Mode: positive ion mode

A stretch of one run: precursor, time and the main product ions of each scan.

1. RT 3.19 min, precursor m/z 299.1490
83.0485 9
83.0839 14
95.0479 18
114.0575 8
134.0665 9
143.0869 8
148.9774 11
149.1339 9
159.0644 8
160.0760 11
163.1084 9
165.0884 19
166.0636 8
174.9765 9
176.0756 12
183.0985 12
183.1406 10
185.0788 8
187.0890 11
189.0964 9
197.1198 15
205.0786 8
214.1214 10
225.8943 8
240.9957 7
241.1210 15
255.1172 9
265.1520 15
272.1459 12
281.1753 11
282.1742 8
283.1555 38
286.0807 8
290.1692 8
297.1680 8
299.1490 100

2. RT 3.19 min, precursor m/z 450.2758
80.0535 17
87.0422 7
89.0584 84
102.0668 18
111.0729 6
117.0904 6
124.0799 25
131.0718 4
133.0857 100
134.0859 5
146.0943 14
155.0996 51
168.1059 7
177.1129 62
178.1141 9
199.1257 34
219.1299 4
221.1389 36
239.1504 4
243.1535 5
253.1768 4
265.1638 10
439.2512 4
448.2457 4

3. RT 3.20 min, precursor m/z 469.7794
89.0590 100
133.0850 90
135.0715 10
144.0752 31
166.0911 32
177.1099 53
188.1055 92
199.1237 12
207.0990 11
210.1180 46
219.1129 11
221.1385 49
222.0301 9
232.1303 65
233.0742 11
243.1506 16
254.1421 47
255.1242 9
265.1684 23
276.1567 21
298.1746 11
320.1819 10
449.2468 11
450.2734 36
458.7731 9
459.2994 11
461.2671 95
461.7669 45
467.1814 13
467.2607 31
468.2663 28

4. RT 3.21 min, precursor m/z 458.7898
87.0424 12
89.0585 43
102.0681 20
133.0846 100
144.0757 11
151.0195 7
159.0779 7
166.0926 18
175.0962 11
176.1160 7
177.1133 44
189.0943 7
199.1264 22
209.0104 7
210.1180 17
221.1398 31
223.1338 11
232.0744 9
234.1457 7
247.0268 7
265.1628 14
266.1691 8
281.1730 8
294.1702 7
348.9000 8
351.2434 7
401.2704 7
405.2179 8
425.2511 9
428.2720 14
451.9138 7
456.1737 7
456.2185 16
457.1554 10
457.1918 8
457.2499 10

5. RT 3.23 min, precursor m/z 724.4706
89.0470 10
89.0608 31
131.0681 10
133.0663 13
133.0873 43
173.1310 11
199.0978 12
209.0946 10
255.0063 9
281.2229 9
283.0871 10
296.0826 14
308.9966 9
335.1514 20
351.1932 18
354.1617 10
365.1352 11
368.2234 11
372.0752 9
381.2020 13
395.1516 9
427.1385 11
434.2137 12
515.1580 11
553.2499 10
559.6853 10
583.2719 11
622.9404 11
645.2828 11
675.9993 11
700.3813 10
707.4442 18
708.4253 17
721.2704 13
721.8746 11
724.4750 100

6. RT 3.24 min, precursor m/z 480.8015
87.0411 7
89.0586 67
102.0630 9
124.0805 7
133.0853 100
134.0884 6
144.0766 24
155.0931 4
166.0888 16
177.1115 53
178.1175 4
188.1023 22
199.1251 20
210.1158 9
212.1362 5
221.1382 21
225.0689 4
243.1544 12
252.0426 4
265.1663 7
283.1751 3
287.1548 4
298.1717 3
307.1578 3
309.1852 4
353.2191 6
428.2639 6
437.2620 4
459.2538 3
470.2639 4
472.2866 13
472.7797 4
479.2513 18

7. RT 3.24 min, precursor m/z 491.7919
89.0577 100
121.1103 11
133.0856 67
144.0775 18
166.0907 57
177.1126 63
182.0584 11
186.1173 13
188.1048 51
199.1257 34
210.1178 37
214.9466 12
221.1388 30
232.1309 44
254.1425 58
276.1546 19
298.1604 9
320.1758 12
391.1615 11
472.2270 11
472.2917 45
472.7870 17
473.2864 11
480.7948 28
481.3073 15
481.8028 11
483.2805 42
483.7789 47
489.1329 18
489.1846 13
489.3165 23

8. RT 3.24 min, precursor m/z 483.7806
80.0526 13
87.0424 9
89.0581 48
93.0683 7
109.0630 6
122.0649 5
131.0844 11
133.0853 100
134.0904 8
135.0896 5
139.0739 10
144.0779 24
146.0960 9
155.1090 8
156.0772 5
166.0895 12
175.0996 5
177.1125 52
178.1145 5
188.1040 36
195.1218 6
199.1256 11
210.1170 16
221.1401 26
232.1333 28
243.1618 7
254.1410 7
265.1666 14
309.1911 5
371.2256 5
439.7825 5
472.2944 6
481.2291 10
481.2766 8
482.2766 11
483.7814 8

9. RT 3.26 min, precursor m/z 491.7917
87.0431 16
89.0590 100
130.0487 17
131.0716 16
133.0879 44
134.0878 15
144.0777 32
161.0647 18
166.1212 17
176.1029 15
188.1035 33
210.1206 64
214.1667 15
232.1331 19
243.1562 34
254.1418 26
274.7019 17
276.1572 29
283.1805 16
284.1926 14
300.1775 14
405.2294 20
405.7570 15
408.2505 15
456.2359 16
472.2843 15
472.7914 22
473.2835 25
478.8878 15
480.7994 18
483.2756 100
483.7806 51
484.2912 25
489.2209 16
489.2619 19
489.3343 15

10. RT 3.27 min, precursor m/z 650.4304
89.0598 15
133.0600 10
133.0843 12
155.0765 14
167.0743 15
177.1147 16
183.0708 9
189.1140 10
192.0769 8
193.0855 15
221.9937 12
249.1628 8
271.1013 9
285.0799 9
293.1739 9
301.1131 9
305.1591 12
325.1725 12
335.1780 17
336.1853 11
338.1324 9
345.2063 9
365.2013 12
367.2341 16
375.1050 10
388.9641 8
434.0722 11
481.2585 10
506.7876 8
521.8535 9
630.2230 9
633.4025 24
641.8764 12
644.3601 9
648.2927 17
650.4306 100

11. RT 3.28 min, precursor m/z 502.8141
80.0544 5
87.0408 8
89.0585 100
102.0631 4
103.0431 4
107.0821 6
131.0712 5
133.0858 99
134.0920 9
144.0774 11
155.0970 13
166.0922 32
177.1119 35
179.1240 5
186.1322 6
188.1043 9
199.1239 22
208.1419 6
210.1182 20
220.0806 5
221.1401 23
232.1349 11
243.1560 13
254.1480 7
265.1500 7
319.2070 4
371.2192 7
385.1800 4
437.2323 4
445.2747 5
450.2831 7
472.2874 12
483.2881 5
494.3061 7
494.8025 5
501.2499 11

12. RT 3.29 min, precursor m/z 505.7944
80.0557 12
89.0585 84
117.0901 8
118.0460 7
125.0930 7
133.0857 100
134.0902 7
144.0770 74
145.1023 8
151.0804 7
166.0910 44
175.0972 12
177.1119 65
188.1036 41
190.1189 7
199.1259 29
210.1160 26
221.1394 25
223.1466 8
232.1294 25
243.1495 19
254.1406 23
265.1684 17
266.1669 9
276.1528 16
298.1668 7
303.1253 7
309.1930 10
328.0344 7
353.1594 7
368.0618 7
397.2463 11
406.2436 7
503.2608 7

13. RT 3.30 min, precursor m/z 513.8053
89.0590 100
105.1355 14
125.0943 21
133.0866 99
135.0769 21
144.0705 15
155.1000 30
162.0073 16
166.0907 25
177.1118 28
178.1161 14
185.1114 15
188.1048 37
194.1135 14
199.1261 31
210.0880 16
211.1674 36
221.0962 16
232.1286 47
243.1496 22
254.1475 38
279.0677 17
314.9984 17
321.1259 15
330.1431 14
342.6940 15
391.1949 16
494.8132 22
495.7860 14
502.8141 31
505.2883 71
505.7930 18
511.2363 24

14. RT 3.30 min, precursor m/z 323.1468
95.0874 3
112.0349 4
115.0739 4
116.0694 3
123.0400 6
125.0972 4
129.0680 3
131.0602 3
141.1190 3
143.0963 4
147.0407 3
147.0818 3
151.0379 3
158.1019 3
159.0541 3
163.0362 3
165.0684 3
165.0878 5
171.0816 3
197.8871 3
207.0752 4
209.1101 4
213.1287 3
215.1274 3
221.1104 3
245.0022 3
245.0710 3
269.1099 4
279.0807 4
280.1188 3
287.1187 3
295.0710 3
307.1853 3
321.1273 4
321.1743 12
323.1473 100

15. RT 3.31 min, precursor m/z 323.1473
98.9713 4
99.0377 5
99.0738 5
109.1011 9
116.0627 4
128.0644 5
138.0521 6
145.0925 4
146.0605 5
151.0736 5
161.1032 6
162.0575 6
163.0757 4
174.0729 5
181.0513 11
193.1403 10
198.9723 6
201.0108 7
203.1092 6
207.1008 6
211.1511 4
219.0186 7
219.0610 5
219.1227 4
235.0939 5
236.0984 4
242.0589 5
257.0358 6
277.0989 6
287.1639 4
290.0709 9
303.1786 13
314.0436 4
321.1294 8
321.1683 9
323.1457 100

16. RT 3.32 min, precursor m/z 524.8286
89.0578 65
90.0603 6
107.0674 5
111.0701 5
124.0804 9
133.0860 61
134.0876 10
144.0782 20
146.0974 8
161.1174 5
166.0881 22
167.0689 4
175.0972 7
177.1105 50
178.1143 5
181.0501 100
182.0511 6
188.1054 23
199.0599 5
199.1241 20
210.1155 16
221.1422 26
232.1311 10
243.1537 29
252.1669 7
254.1470 13
265.1649 14
276.1548 6
309.1956 6
325.0891 12
343.0980 7
516.3075 5
516.8181 8
523.2661 8
523.3269 6
524.8342 4

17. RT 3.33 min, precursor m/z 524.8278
87.0423 7
89.0581 59
124.0814 10
127.0379 7
131.0747 5
133.0853 87
137.0627 7
144.0777 18
155.1017 17
161.1055 6
166.0884 13
177.1122 38
178.1164 7
181.0505 100
182.0541 6
188.1025 27
199.0567 6
199.1253 22
200.0939 6
210.1154 14
221.1386 29
232.1343 10
243.1486 19
245.1391 8
254.1410 13
265.1602 6
276.1563 11
318.0902 5
343.1029 19
353.2263 7
377.7007 6
516.3139 6
523.2096 8
523.2462 11
523.2780 14
524.8207 7

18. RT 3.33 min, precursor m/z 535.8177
87.0432 18
89.0583 62
133.0869 100
155.1007 13
159.1182 10
166.0896 25
177.1134 52
178.1119 17
181.0526 10
188.1006 19
189.0422 10
210.1172 23
221.1378 17
232.1324 24
254.1450 36
255.1414 10
262.1323 10
350.1912 12
353.2148 11
447.6945 14
483.7874 22
517.3057 14
524.2693 14
524.8256 16
525.3262 23
527.3073 93
527.8031 65
534.3101 10
535.8202 32

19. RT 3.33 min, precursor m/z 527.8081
80.0510 8
89.0582 79
91.0805 9
102.0686 12
131.0708 12
133.0871 70
134.0910 14
151.0793 8
155.1003 25
166.0924 46
177.1127 100
181.0423 16
183.0558 10
188.1076 29
189.1115 14
199.1268 9
210.1187 27
221.0818 8
221.1366 39
232.1330 17
243.1515 16
254.1406 11
265.1722 20
309.1926 10
333.1912 9
361.2059 8
467.9571 8
489.2964 10
525.2670 19
526.1590 11
526.2895 12

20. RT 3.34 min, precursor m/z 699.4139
80.9343 3
118.0377 3
133.0670 2
137.0586 7
155.0767 2
160.0423 2
181.0385 3
191.0773 3
197.0645 3
270.1385 2
302.1520 3
343.1019 3
346.2393 2
357.2006 3
361.2595 3
363.2135 3
365.1998 4
375.2067 3
383.1207 3
422.6502 3
443.0516 2
488.6798 3
551.1485 2
567.2645 2
591.2546 3
661.3157 4
671.2580 3
685.2084 3
688.3900 3
696.3663 3
697.1471 4
697.2034 2
697.2391 5
697.3880 5
697.4720 3
699.4164 100

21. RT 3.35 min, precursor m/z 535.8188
80.0516 11
87.0434 14
89.0574 72
102.0667 12
124.0804 14
131.0694 13
133.0845 100
155.0962 36
166.0902 13
177.1123 43
178.1259 17
188.1042 31
195.0943 8
196.1362 8
199.1235 39
210.1079 8
221.1381 17
243.1525 18
265.1690 10
267.1550 9
277.0945 9
283.1007 8
305.0898 8
317.2012 9
348.1570 9
362.0381 8
441.1479 8
472.2912 9
478.2775 10
481.2937 9
527.3013 21
533.2658 10
533.3348 9
534.2345 17
534.3159 10
535.8174 11

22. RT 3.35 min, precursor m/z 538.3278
80.0524 14
87.0432 9
89.0588 65
102.0672 14
124.0811 25
131.0485 5
131.0721 5
133.0858 100
134.0891 7
143.1060 4
145.1040 4
146.0953 12
155.0975 32
164.1041 3
168.1083 8
175.0364 4
175.0973 7
177.1121 85
178.1172 5
199.1252 37
200.1264 3
221.1381 35
232.1293 5
243.1542 7
254.1476 4
265.1665 19
288.1849 3
309.1710 4
353.2215 7
371.2279 6
383.1385 3
397.2458 3
411.2198 4
485.2922 5
535.2795 8
535.3219 6

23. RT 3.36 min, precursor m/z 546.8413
87.0424 17
89.0585 65
107.0842 6
117.0900 7
124.0798 10
131.0711 10
133.0855 100
134.0907 9
144.0781 7
146.0944 7
155.0990 15
166.0939 14
175.0995 9
177.1136 60
178.1173 11
188.1022 30
199.1257 16
210.1092 18
221.1419 35
232.1248 14
243.1490 11
254.1461 14
265.1659 15
276.1593 6
283.1768 7
287.1874 7
295.6935 6
309.1933 9
357.1068 8
397.2451 7
441.2647 7
502.8170 6
539.3398 8
545.1948 7
545.2886 19
546.8406 12

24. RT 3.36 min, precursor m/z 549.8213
89.0580 74
117.0900 10
124.0789 11
131.0538 7
131.0694 17
133.0854 100
144.0749 38
146.0918 11
155.0983 19
164.1147 10
166.0911 35
175.0976 11
177.1133 85
178.1176 10
188.1031 28
199.1275 9
210.1197 21
221.1378 35
222.1562 9
232.1339 19
243.1519 40
244.1287 8
252.1697 9
254.1446 17
265.1655 10
361.1266 9
396.2476 8
536.9105 8
539.3346 8
547.2667 12
547.3380 14

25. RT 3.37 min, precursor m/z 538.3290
89.0586 100
90.0631 9
102.0661 18
103.0383 8
109.0992 11
115.0417 8
127.1308 9
133.0857 72
145.0601 9
151.0372 10
155.1018 20
156.0623 10
175.0962 10
177.1120 34
181.0496 14
190.1236 10
192.0850 8
193.0847 10
199.1277 30
221.1339 17
227.0844 12
245.1357 11
247.0862 21
265.1679 31
269.1412 10
278.1414 8
291.1472 9
355.2011 12
364.2054 9
364.6844 8
373.1993 13
450.2293 16
521.2992 10
535.3026 26
535.7563 9
536.2942 19

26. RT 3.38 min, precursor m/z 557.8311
87.0788 20
89.0582 92
133.0867 100
155.0986 26
166.0863 31
177.1127 66
188.1062 46
193.1210 25
210.1187 25
221.1140 20
229.0711 41
230.0821 20
232.1298 36
297.1031 22
298.1687 37
317.7039 27
319.1581 20
328.1269 22
331.1333 21
337.2043 28
383.1357 64
395.1166 22
503.3554 22
521.3698 23
527.2983 21
536.7528 22
538.3292 36
546.8378 44
547.3453 28
547.8461 23
549.3170 97
549.8267 73
555.2495 36
555.3553 73
555.8469 37
557.8345 90

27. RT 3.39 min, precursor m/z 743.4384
89.0605 4
90.0927 3
199.0646 3
211.1219 3
221.9557 3
237.0248 3
237.1300 3
261.1499 4
263.1695 3
265.1732 3
275.0810 3
299.0844 3
311.0714 3
351.2124 3
395.1378 3
395.2393 3
401.3181 3
402.1905 4
403.2667 6
405.1945 3
486.1774 3
487.1689 3
516.2897 3
717.2439 3
722.8499 3
732.4088 5
734.4490 3
739.4908 5
740.3915 4
740.4814 4
740.5168 4
740.9219 6
741.0805 3
741.3575 9
741.4249 7
743.4429 100

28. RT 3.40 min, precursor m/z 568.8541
87.0433 22
89.0584 100
124.0803 13
133.0857 98
134.0988 11
144.0775 25
155.0995 32
161.1140 11
166.0914 48
175.0935 19
177.1118 89
184.0717 26
188.1042 24
199.1252 16
210.1113 19
213.1463 8
221.1389 54
232.1322 41
243.1536 28
254.1418 9
265.1709 28
276.1480 10
277.0939 9
281.0710 10
309.1960 12
353.2157 9
355.1368 10
381.9730 8
516.3243 9
549.3141 8
551.2419 16
560.3511 9
565.2945 17
566.3086 11
566.3712 9
567.3156 35

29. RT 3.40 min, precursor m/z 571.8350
87.0421 18
89.0285 7
89.0581 67
90.0640 11
124.9970 6
133.0853 100
137.0575 10
144.0760 12
151.0404 7
159.0885 6
166.0923 10
177.1129 42
184.0733 59
188.1038 38
210.1173 30
211.1190 8
221.1441 8
222.1440 7
227.1054 6
232.1260 8
243.1541 18
249.1485 7
254.1406 30
255.1248 6
265.1661 8
283.1616 12
287.1741 8
298.6747 6
309.1928 10
327.2137 6
395.0672 6
527.2972 7
549.3290 7
560.8384 7
569.3491 15
570.3143 18

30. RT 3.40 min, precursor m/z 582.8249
82.9777 3
89.0577 14
133.0872 11
134.0894 5
135.0798 4
144.0747 4
166.0918 10
177.0553 4
177.1073 11
179.1100 3
184.0732 7
209.0876 4
210.1180 4
232.1312 9
233.0670 4
254.1399 8
263.0501 4
326.6578 3
342.2061 3
344.1648 4
359.1380 3
387.2180 3
393.1109 3
443.2065 3
549.3273 4
557.9991 3
558.0263 3
571.3335 22
571.8329 10
572.3304 7
579.3201 12
579.8221 21
580.3477 13
580.8536 6
582.8254 100

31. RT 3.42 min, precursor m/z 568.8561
87.0420 17
89.0582 52
121.1065 11
122.0514 11
133.0856 63
146.9745 11
177.1122 29
178.1136 13
184.0749 100
188.1078 13
199.1278 11
200.0342 12
210.1227 22
227.1207 11
254.1459 11
255.0747 11
274.0892 11
276.1557 17
293.1012 11
318.1135 14
327.2013 12
339.2105 13
342.2012 11
348.1260 15
373.9879 12
391.1305 11
397.2471 11
415.1563 11
419.1285 13
515.2349 11
531.2252 13
560.3374 14
566.2170 18
566.3018 11
567.2294 11
567.3296 83

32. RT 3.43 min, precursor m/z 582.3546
89.0587 62
90.0630 6
102.0689 6
117.0907 5
124.0809 11
131.0706 6
133.0856 100
134.0887 4
144.0759 5
146.0944 11
155.0990 25
167.0709 4
168.1069 11
177.1133 71
178.1158 6
188.1016 5
190.1210 9
199.1257 40
200.1237 4
219.1180 7
221.1390 51
222.1441 5
232.1313 6
234.1454 4
243.1512 28
265.1671 26
309.1922 9
327.2034 5
339.1219 4
353.2102 4
441.2712 4
573.3435 5
579.3115 12
579.3424 8
579.8312 4
580.3436 10

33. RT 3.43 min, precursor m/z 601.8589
80.0517 8
89.0594 35
133.0856 57
144.0848 7
147.1028 9
166.0876 12
177.1122 34
188.1085 17
189.0982 7
195.0636 10
199.1216 13
210.1196 12
221.1401 18
230.1533 6
232.1302 23
233.0708 6
254.1468 18
262.1355 7
276.1564 11
298.1692 8
327.1237 7
387.1374 7
389.1632 7
420.2263 6
582.3555 7
590.8638 37
591.3656 12
593.3517 35
593.8472 15
594.3231 11
599.3126 8
599.3887 13
599.8790 14
601.8561 100

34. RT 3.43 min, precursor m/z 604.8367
87.0439 4
89.0563 11
133.0839 18
144.0747 7
166.0876 4
177.0512 3
177.1160 7
185.0831 3
188.1057 7
210.1206 5
232.1280 12
247.0620 4
253.1126 4
276.1615 4
298.1612 5
307.1060 3
320.1944 3
349.1992 4
359.1495 5
404.1406 4
412.1468 3
413.1661 3
421.2414 3
525.2922 3
571.8367 4
593.3423 13
593.8395 18
594.3502 5
600.5720 3
601.3234 17
601.8509 33
602.3604 34
602.8618 7
604.8368 100

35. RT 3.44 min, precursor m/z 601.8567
87.0419 17
89.0570 41
133.0844 100
143.1101 12
144.0754 20
165.0941 12
176.1039 17
177.1123 26
210.1115 13
223.0643 15
232.1305 47
233.0721 15
235.0734 12
255.0515 13
262.1092 14
274.1859 14
276.1562 24
298.1707 23
319.2336 12
327.1247 12
377.1811 12
392.1761 12
435.2242 16
551.1397 12
571.3354 13
590.8572 29
591.3392 14
591.3747 19
591.8932 19
593.3389 77
593.8508 59
599.2696 14
599.3770 15
599.8755 21
601.8561 65

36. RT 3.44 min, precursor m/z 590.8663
89.0578 85
107.0478 29
115.0380 11
117.0950 17
122.0354 12
131.0503 21
133.0856 100
137.0995 19
145.0477 14
155.1035 21
161.1006 13
166.0926 11
177.1127 79
181.0825 11
188.1071 21
199.1252 33
203.0715 27
208.0686 16
221.1388 43
243.1526 25
283.1739 23
295.6896 16
307.1678 75
324.1388 13
340.2223 12
355.0777 12
361.1761 15
494.3024 13
507.1875 12
573.9809 11
576.2340 12
582.3497 15
582.3950 12
588.3131 12
589.2370 16
589.3052 41

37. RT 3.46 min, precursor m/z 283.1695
95.0466 6
99.0338 4
105.0672 6
107.0484 100
108.0330 4
130.0538 6
133.0658 5
133.1052 4
147.0757 3
149.0624 4
149.1299 5
155.0613 6
156.0113 8
161.1300 6
179.0907 3
189.1278 24
190.1196 4
191.0585 3
191.1265 4
199.0339 5
203.1279 3
209.1536 5
210.0562 4
218.1308 5
222.0697 3
231.1806 4
234.0626 5
237.1521 9
238.0860 6
238.1370 5
238.9945 4
249.1459 6
255.1515 5
265.1592 8

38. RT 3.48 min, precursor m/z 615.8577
89.0586 100
107.0474 12
131.0704 19
133.0856 92
144.0741 14
155.0991 15
166.0927 24
177.1122 94
185.9471 12
199.1254 15
210.1177 29
221.1365 16
226.1336 12
232.1327 32
245.9356 32
247.9402 13
254.1439 27
265.1577 13
274.9285 13
285.9497 13
287.9492 24
289.9511 16
298.1641 19
311.1245 12
317.7063 17
331.9558 24
357.1322 17
413.9856 30
455.9875 21
540.0114 37
558.0034 14
558.3015 12
612.8875 12
613.2344 12
613.3276 16
613.3800 12

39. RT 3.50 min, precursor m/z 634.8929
87.0401 13
89.0584 71
101.0589 21
133.0847 100
144.0754 17
155.1036 14
166.0918 29
167.0726 13
177.1095 42
188.0995 22
201.1125 13
203.0711 13
207.0707 20
208.0760 13
208.1017 13
209.0923 15
209.1083 14
210.1153 21
212.1284 17
221.1357 18
230.1568 13
232.1267 20
243.1517 13
265.1656 26
296.1952 14
318.2150 13
319.1178 13
339.9034 20
349.2195 13
353.2171 13
365.1944 23
405.1852 15
407.1926 22
632.3477 14
633.3428 45
634.8947 26

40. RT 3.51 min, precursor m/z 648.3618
117.0962 3
133.0861 3
161.0971 4
177.1166 6
191.0362 3
196.0928 4
205.1283 3
216.1244 3
223.1196 3
227.1108 3
227.1555 3
232.1296 5
277.0962 4
298.1732 3
307.0771 4
314.0990 2
321.1747 4
325.1120 3
338.0161 3
341.1407 4
423.1331 3
431.2503 3
450.2634 3
534.4388 3
605.1427 3
637.3704 10
637.8766 9
645.3551 4
645.4188 5
645.8848 32
646.3323 3
646.3894 22
648.3619 100
